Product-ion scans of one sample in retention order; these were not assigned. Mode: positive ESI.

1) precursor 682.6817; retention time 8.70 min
mz,intensity
682.6785,999
665.4490,633
664.4748,55
658.6575,83
658.6107,500
637.6559,81
637.6363,27
619.6185,755
618.6241,53
609.3931,129
601.6103,79
552.3339,101
497.2756,96
497.2670,48
496.2646,263
370.3531,21
264.2742,87
59.0622,118

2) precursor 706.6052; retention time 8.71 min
mz,intensity
706.6021,999
689.5538,30
671.5724,119
671.5526,20
671.5333,10
629.5276,29
601.5359,19
573.4902,101
547.5117,18
547.4801,36
547.4686,100
461.3690,123
433.3323,126
411.3648,23
411.3499,66
409.3308,85
407.3078,77
385.3427,177
385.3192,15
339.2824,42
333.2687,14
261.2246,12
243.2056,27
175.1470,15
111.0805,8
88.1133,38
59.0741,12
59.0616,32

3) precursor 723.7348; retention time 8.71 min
mz,intensity
723.7324,999
721.4354,6
721.3914,6
706.6569,6
706.5799,11
706.5082,26
688.5669,29
636.6279,66
624.6267,10
618.6169,136
608.5699,6
606.6212,6
600.6141,6
370.3557,93
369.3513,74
319.2376,8
264.2693,29
257.2249,5
252.2628,7
250.2516,7
243.2104,5
175.1441,6
161.1329,9
147.1166,7
88.1134,200

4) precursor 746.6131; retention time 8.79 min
mz,intensity
746.6021,999
729.5928,25
688.5921,48
686.6084,119
686.5762,60
686.5398,72
605.5577,112
594.4615,100
523.4670,167
371.3695,18
369.3513,225
356.2267,69
197.0818,38
184.0711,288
175.1479,24
88.1115,26

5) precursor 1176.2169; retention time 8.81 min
mz,intensity
1176.2072,999
1159.1866,191
1141.1670,89
1127.1265,48
1071.1224,34
1069.1309,830
1053.0997,853
1039.0740,42
979.0731,48
965.0299,404
950.9760,30
891.0137,102
876.9607,165
802.9407,55
788.8792,28
757.0203,20
742.9922,20
742.9619,26
668.9485,44
608.9882,38
534.9735,23
400.9867,21
221.0836,40

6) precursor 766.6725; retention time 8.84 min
mz,intensity
766.6705,999
764.1711,6
749.6258,25
749.5041,8
581.5394,15
580.5417,9
369.3600,11
184.0716,17
102.1285,10
88.1129,196

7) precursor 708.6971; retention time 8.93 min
mz,intensity
708.6970,999
691.5883,13
667.2288,6
650.6470,13
632.6307,40
614.6511,5
603.5347,21
575.5064,89
547.4708,31
521.4567,13
519.4410,33
491.4101,47
465.3931,6
463.3792,28
437.3578,28
435.3479,76
411.3460,110
409.3313,55
282.2806,5
264.2685,12
263.2355,5
59.0626,136

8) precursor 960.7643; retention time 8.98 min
mz,intensity
960.7523,999
943.7783,31
943.7155,21
942.7597,10
925.7338,319
900.6190,14
873.7014,41
872.6894,13
691.5006,9
673.6450,12
672.6434,9
645.4984,20
643.4781,9
643.4636,28
625.5219,45
623.4968,57
621.4939,39
621.4723,24
615.4930,17
599.5041,132
597.4908,29
337.2794,17
309.2234,12
285.2208,24
201.1584,18
184.0708,10
145.1036,10
88.1133,9

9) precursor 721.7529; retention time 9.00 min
mz,intensity
721.7545,999
686.6209,41
648.4684,26
635.6495,35
634.6656,17
634.6463,97
616.6164,9
580.5285,77
370.3477,40
369.3506,36
365.3267,7
314.1448,86
184.0709,14
88.1130,268
59.0629,53

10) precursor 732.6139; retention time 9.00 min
mz,intensity
732.6138,999
715.6281,11
672.6255,133
551.4920,20
549.4893,359
461.3571,18
369.3585,16
184.0721,114
88.1136,41

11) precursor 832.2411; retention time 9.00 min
mz,intensity
832.2395,999
829.5750,15
815.2144,29
577.1271,45
503.1090,87
489.0566,16
429.0894,93
415.0374,61
400.9839,17
369.1241,10
359.0284,12
355.0710,441
341.0186,60
326.9659,12
299.0622,34
295.1029,22
285.0094,9
281.0522,143
266.9991,24
239.0945,10
225.0427,10
221.0848,83
207.0325,12
147.0655,13

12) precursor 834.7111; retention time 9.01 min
mz,intensity
834.7115,177
817.2037,63
579.1215,100
505.1072,147
504.1051,96
503.1071,79
431.0865,125
430.0926,89
429.0863,92
417.0361,118
416.0367,74
415.0378,84
357.0684,742
356.0705,574
355.0697,999
343.0175,91
342.0155,86
341.0205,122
326.9705,50
299.0636,72
283.0499,199
282.0537,157
281.0523,390
266.9976,110
223.0822,88
222.0862,82
221.0848,257
147.0647,53

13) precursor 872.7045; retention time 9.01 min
mz,intensity
872.7065,999
869.9094,11
867.7174,7
867.6999,17
855.7441,22
855.7086,37
855.6850,24
837.7002,15
837.6573,20
785.5858,39
784.5801,21
601.5223,6
599.5129,12
575.4863,15
575.4686,37
574.4736,12
573.4980,9
561.4708,9
184.0729,118
59.0632,38

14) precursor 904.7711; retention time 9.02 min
mz,intensity
887.7358,189
887.6956,39
887.5750,387
869.7359,130
631.4936,999
621.3056,93
613.4901,24
613.4772,24
605.4766,759
577.5223,482
577.4808,20
551.5032,46
293.2092,246
275.2195,33
184.0729,78
89.1152,22
88.1136,292

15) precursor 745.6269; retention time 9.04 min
mz,intensity
745.6215,999
687.6502,41
685.5568,7
685.4496,7
185.0700,7
184.0706,59
59.0634,94

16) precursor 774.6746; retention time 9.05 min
mz,intensity
756.5713,219
716.6851,160
715.4709,107
575.5019,479
479.3958,131
371.1260,77
371.0967,307
369.1228,115
295.1015,34
223.0817,30
222.0826,59
221.0794,216
207.0407,57
185.0709,81
184.0712,814
147.0712,73
130.1607,46
88.1131,999

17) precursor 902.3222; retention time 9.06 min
mz,intensity
902.3143,999
899.4167,7
885.7255,8
867.7599,14
867.7053,8
843.6144,12
842.4980,11
575.5090,8
88.1130,304

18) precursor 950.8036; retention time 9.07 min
mz,intensity
950.8067,999
933.7997,59
933.7634,98
933.7138,98
915.7489,194
915.7275,129
890.6510,76
890.5457,95
879.7662,126
879.7351,114
872.6542,19
686.6307,34
655.5856,49
647.4925,33
635.5191,48
635.4934,27
633.4962,16
613.4884,132
601.5184,31
599.5079,26
597.5149,16
577.5284,31
575.5137,123
505.3877,43
504.3618,57
305.2676,45
184.0720,26
59.0609,26

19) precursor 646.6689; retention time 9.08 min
mz,intensity
644.6236,27
644.5477,31
628.6383,220
628.6131,27
616.6357,62
616.6168,30
591.4097,41
441.3075,28
441.2959,39
370.3567,410
369.3531,285
368.3918,51
367.3484,37
347.1858,84
296.2977,125
292.3050,29
291.1157,27
278.2864,999
278.2199,59
277.2185,38
266.2863,77
264.2687,281
252.2627,29
189.1656,25
161.1307,26
149.1377,32
147.1140,41
135.1192,29

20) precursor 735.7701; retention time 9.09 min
mz,intensity
735.7614,140
718.6013,166
700.6125,51
700.5908,90
602.5225,100
576.5062,999
575.5048,251
574.4880,123
550.5007,36
548.4774,91
518.4352,47
490.3987,44
464.3837,86
462.3658,302
461.3590,131
440.3925,78
440.3752,54
439.3798,91
438.3631,295
437.3747,36
437.3618,154
436.3550,180
435.3513,104
367.2253,169
349.2177,55
184.0732,73
102.1282,54
88.1133,44

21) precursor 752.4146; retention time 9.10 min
mz,intensity
752.4047,147
711.3810,999
710.3951,28
665.6636,59
653.6580,47
647.6527,81
88.1133,122

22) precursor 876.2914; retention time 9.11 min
mz,intensity
873.4406,140
841.7279,999
789.6412,122
789.6171,166
788.6683,166
788.6439,166
788.6128,210
788.5885,111
599.5075,87
575.5140,85
573.5063,113
573.4742,141
563.5016,121
561.4866,196
559.4651,140
547.4787,55
261.2119,210
184.0716,390
59.0637,389

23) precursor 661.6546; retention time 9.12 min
mz,intensity
661.6588,106
644.6454,29
626.6114,999
624.6060,22
360.3568,54
346.3390,81
293.2087,20

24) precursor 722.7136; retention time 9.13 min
mz,intensity
722.7141,999
707.1258,16
705.7528,19
705.6110,23
705.5248,56
704.6915,64
686.6714,27
685.5576,31
646.6453,54
607.5759,22
603.5218,14
581.5295,30
575.4965,37
561.4772,21
547.4670,39
521.4548,54
479.4070,26
477.3931,36
463.3802,50
451.3770,25
449.3690,48
435.3566,24
425.3659,118
423.3509,51
263.2365,20
184.0697,29
88.1131,15
59.0635,124

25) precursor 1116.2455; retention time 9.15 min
mz,intensity
1116.2485,732
1099.2601,51
1099.2317,116
1099.1910,149
1097.9507,28
1009.1675,999
993.1235,741
905.1115,29
905.0632,495
831.0577,46
831.0148,20
816.9960,208
816.9607,48
742.9924,57
742.9639,114
728.9489,22
728.9108,107
697.0287,29
691.6010,22
683.0001,29
668.9352,36
608.9712,41
594.9251,34
534.9758,29
400.9897,22
221.0853,45

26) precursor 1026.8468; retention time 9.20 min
mz,intensity
1026.8347,999
1009.7344,9
1008.8578,7
991.8126,9
982.5313,9
966.7285,7
966.6578,14
966.5747,13
966.5071,19
949.7010,19
944.7643,17
944.6841,8
941.7029,27
939.5203,8
937.6567,8
933.9113,6
862.5326,6
832.7000,8
681.6479,7
517.4919,30
446.3640,7
445.3694,124
430.4086,6
430.3775,92
429.3753,206
184.0708,12
102.1277,7
88.1141,22

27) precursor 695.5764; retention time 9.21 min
mz,intensity
695.5837,999
580.5364,514
579.5308,19
369.3519,269
327.2525,56
327.2321,20
309.2408,37
287.2720,11

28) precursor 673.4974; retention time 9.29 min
mz,intensity
657.6607,24
656.6202,97
639.6186,35
638.6180,999
371.3577,237
370.3568,307
369.3524,189
358.3370,133
304.2431,20
303.2249,30
244.2059,22

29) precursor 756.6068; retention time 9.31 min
mz,intensity
756.6069,999
754.1479,7
738.5915,8
714.5989,6
696.5835,241
458.3203,8
416.3073,8
397.2927,20
369.3530,6
355.2505,58
337.2418,118
184.0722,8

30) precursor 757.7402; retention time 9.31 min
mz,intensity
757.7440,999
715.6004,88
698.8586,19
697.6588,19
697.5906,822
696.5941,82
696.5743,38
416.3080,24
398.3047,49
381.2551,19
356.2533,113
355.2655,47
355.2488,96
338.2476,136
337.2675,26
337.2411,244
336.1780,35
184.0730,49
100.1131,209
83.0862,26

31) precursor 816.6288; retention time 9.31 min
mz,intensity
816.6358,55
756.6080,999
696.5842,261
355.2554,23
337.2413,75
184.0739,39

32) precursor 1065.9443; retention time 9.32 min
mz,intensity
1065.9382,227
675.6665,266
658.6335,33
640.6294,780
408.3103,42
391.2851,999
360.3546,42
279.1604,69
261.1501,40
167.0334,35
149.0235,99

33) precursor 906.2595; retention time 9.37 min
mz,intensity
906.2582,999
903.3484,18
889.2325,40
651.1426,22
577.1272,17
503.1083,49
489.0559,18
429.0899,415
415.0376,34
400.9854,18
369.1228,17
359.0294,24
355.0713,294
341.0192,108
299.0624,21
295.1038,35
281.0523,89
267.0000,17
239.0955,9
225.0436,12
221.0851,80
207.0328,17
147.0660,10

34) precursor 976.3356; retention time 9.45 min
mz,intensity
976.3387,999
973.1996,7
959.7793,8
916.6312,13
916.0869,11
894.7427,16
881.3889,6
657.4852,8
643.4882,5
88.1130,252

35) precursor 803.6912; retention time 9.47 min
mz,intensity
803.6827,999
786.7352,25
786.6769,12
786.5186,16
785.7470,91
718.6127,11
600.5092,17
597.4901,23
523.5360,17
523.5184,20
506.4282,25
413.2664,503
301.1399,15
265.2753,12
184.0726,32
59.0636,15

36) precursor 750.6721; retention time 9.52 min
mz,intensity
750.6730,999
715.6611,14
591.5350,8
577.5359,6
577.5143,8
563.5028,15
549.4894,120
547.4615,6
521.4800,6
521.4498,19
507.4455,8
505.4318,7
505.4160,12
493.4295,22
491.4115,6
479.4086,26
477.3961,43
465.3895,12
463.3757,7
453.3979,16
451.3816,23
439.3795,14
88.1137,137

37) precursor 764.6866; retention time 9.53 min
mz,intensity
764.6783,999
762.2185,7
747.6446,23
603.5372,10
579.5362,48
575.5052,90
547.4730,253
545.7166,5
521.4578,120
519.4424,117
493.4260,234
491.4137,39
467.4112,102
465.3951,128
263.2383,9
237.2228,6
102.1289,30

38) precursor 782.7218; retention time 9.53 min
mz,intensity
782.7199,999
765.6502,116
747.7301,36
747.6236,58
723.4888,99
599.4930,54
551.5057,365
523.4698,71
495.4375,34
184.0731,910
125.0003,57
88.1133,219

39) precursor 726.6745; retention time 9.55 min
mz,intensity
726.6685,999
615.3101,8
537.5032,18
537.4842,31
537.4677,5
523.4903,7
523.4693,17
509.4579,96
495.4499,10
495.4257,16
481.4238,113
467.4119,104
453.3952,31
439.3790,19
407.3617,7
109.1008,6
88.1134,135

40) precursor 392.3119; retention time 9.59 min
mz,intensity
280.1613,84
279.1593,68
168.0384,73
167.0345,143
150.0262,503
149.0233,999
121.0295,23
113.1334,28
71.0881,32

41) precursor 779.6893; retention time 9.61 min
mz,intensity
769.6543,65
769.6269,59
762.6743,30
762.6315,312
761.6337,83
744.6196,999
743.4642,46
732.6095,46
732.5723,72
726.6367,26
726.6022,55
576.4910,23
573.4865,68
508.3507,38
499.4369,57
492.3415,158
491.3456,124
480.3024,56
474.3304,121
473.3255,46
462.3070,47
239.0585,45
238.0399,60
237.0439,80
222.0482,64
221.0494,98
210.0072,38
59.0623,47

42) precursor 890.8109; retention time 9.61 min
mz,intensity
873.7504,367
855.7430,25
647.5019,28
645.4873,23
623.5030,24
621.4877,42
619.4781,36
617.5136,747
603.5361,275
599.5113,23
597.4866,87
595.4695,79
593.5120,48
593.4552,49
591.4969,999
589.4777,40
577.5175,609
575.4967,83
571.4721,150
569.4546,126
545.4553,109
311.2567,28
279.2343,27

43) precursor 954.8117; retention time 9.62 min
mz,intensity
937.8174,353
937.7632,370
937.7059,317
919.7745,489
895.7389,86
895.6427,155
894.5195,52
877.5889,51
872.7018,408
872.6393,102
865.5433,339
847.5396,402
847.5010,151
846.5563,50
796.6501,999
796.6277,162
655.5367,177
655.4843,133
621.4688,129
617.5431,86
603.5261,212
595.4794,169
577.5267,125
577.5075,208
551.5047,162
275.1865,57
265.1996,56
88.1142,332

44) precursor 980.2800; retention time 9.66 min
mz,intensity
980.2764,999
977.1259,15
963.7285,41
963.2503,57
725.1638,13
651.1455,7
577.1260,9
503.1078,252
489.0569,11
475.0069,7
429.0894,297
415.0378,57
400.9846,11
369.1216,26
359.0285,18
355.0709,200
341.0182,86
326.9667,10
299.0623,41
295.1036,40
281.0518,156
266.9987,12
239.0950,9
225.0431,12
221.0849,80
207.0315,17
149.0452,9
147.0653,11

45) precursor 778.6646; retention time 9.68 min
mz,intensity
761.6349,309
760.7457,41
760.6439,37
743.7196,29
743.6220,999
731.6057,34
731.5770,35
725.6107,63
589.5177,74
575.4968,150
561.4875,294
547.4719,102
535.4652,50
533.4615,102
522.5227,84
519.4389,258
507.4422,181
505.4305,64
505.4153,55
493.4204,106
491.4033,46
491.3379,138
481.4251,414
479.4087,123
473.3297,135
253.0363,29
237.0426,64
221.0497,114

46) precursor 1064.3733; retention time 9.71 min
mz,intensity
1064.3740,999
821.6673,15
821.6329,29
184.0757,41
102.1291,355
100.1132,41

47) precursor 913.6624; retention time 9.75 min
mz,intensity
913.6667,999
896.7336,130
896.6476,13
878.7327,13
853.6577,11
812.6283,12
616.4980,17
615.4901,11
614.4821,13
613.4762,9
602.5191,348
601.5159,179
600.5089,97
599.5027,51
597.4849,14
595.4794,9
592.4955,15
576.5054,12
571.4789,32
277.2143,8
88.1128,96

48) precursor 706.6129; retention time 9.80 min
mz,intensity
706.6208,255
689.7293,30
689.6837,38
689.5978,42
689.5502,23
671.5747,30
385.3385,99
369.3513,999
367.3499,25
367.3308,86
321.2465,87
303.2300,38
273.2544,21
259.2432,32
247.2390,20
243.2099,31
215.1846,44
161.1318,33
147.1158,21

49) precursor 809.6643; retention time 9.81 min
mz,intensity
809.6608,999
807.0875,10
807.0544,7
792.6449,12
776.5966,9
774.6447,7
750.5867,7
750.5602,6
750.5045,6
626.5771,5
626.5090,12
552.5031,6
493.4202,14
184.0733,20
59.0623,12

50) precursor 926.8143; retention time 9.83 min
mz,intensity
926.8065,999
918.7483,16
918.7270,72
909.7173,16
909.6641,26
891.7828,42
873.5950,10
797.6675,20
646.6348,18
646.4822,13
645.4689,22
623.5184,13
621.5378,31
621.4794,52
619.5285,13
615.5179,35
599.5068,54
599.4816,21
597.5031,56
431.3846,33
430.3786,60
429.3636,13
184.0692,12
102.1281,252
100.1166,12

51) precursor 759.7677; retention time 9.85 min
mz,intensity
759.7689,366
757.1575,41
757.1099,45
742.5333,33
741.7297,33
626.4957,34
503.3997,50
185.0766,200
184.0729,999
124.9991,34
102.1292,162

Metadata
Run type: pooled QC
Method: reversed phase LC-QTOF
Title: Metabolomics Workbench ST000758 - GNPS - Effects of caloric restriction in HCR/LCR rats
